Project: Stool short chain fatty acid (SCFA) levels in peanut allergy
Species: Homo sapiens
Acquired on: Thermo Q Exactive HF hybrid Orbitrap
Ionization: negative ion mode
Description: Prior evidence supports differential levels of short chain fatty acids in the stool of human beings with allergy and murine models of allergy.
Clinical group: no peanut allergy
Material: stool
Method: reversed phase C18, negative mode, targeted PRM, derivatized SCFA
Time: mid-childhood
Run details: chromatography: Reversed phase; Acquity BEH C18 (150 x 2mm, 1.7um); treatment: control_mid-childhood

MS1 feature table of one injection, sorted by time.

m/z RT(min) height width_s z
492.8063 9.47 3.8e3 3 -
485.0601 9.47 2.3e4 3 -
314.8743 9.47 7.4e3 10 -
226.9179 9.47 6.8e3 7 -
387.1151 9.47 5.0e3 2 -
383.2082 9.47 4.9e3 3 -
324.8592 9.47 4.6e3 8 -
449.0834 9.47 4.3e3 2 -
156.8941 9.47 4.0e3 5 -
261.8512 9.48 2.3e4 11 -
293.8853 9.48 1.2e4 12 -
415.1380 9.48 8.0e3 2 -
328.1838 9.48 6.6e3 9 -
340.2037 9.48 6.3e3 8 -
227.1288 9.48 5.9e3 4 -
411.8941 9.48 4.8e3 2 -
207.8777 9.48 3.7e3 2 -
355.1588 9.49 1.7e4 3 -
327.1640 9.49 9.3e3 5 -
376.9041 9.49 8.3e3 11 -
370.8868 9.49 7.9e3 2 -
388.8917 9.49 7.6e3 2 -
433.8716 9.49 7.1e3 10 -
345.1719 9.49 5.6e3 8 -
253.1447 9.49 4.4e3 5 -
248.8906 9.49 3.9e3 4 -
300.0678 9.49 3.7e3 2 -
362.8760 9.49 1.5e4 13 -
257.9087 9.49 1.3e4 11 -
394.1757 9.49 1.2e4 6 -
266.1515 9.49 9.4e3 5 -
425.1622 9.49 7.0e3 2 -
383.1436 9.49 6.8e3 2 -
241.1446 9.49 5.5e3 5 -
159.8931 9.49 4.8e3 9 -
252.9164 9.50 2.0e4 12 -
226.9973 9.50 1.1e4 12 -
209.9351 9.50 1.0e4 11 -
380.0514 9.52 2.3e4 5 -
230.9558 9.52 2.3e4 4 -
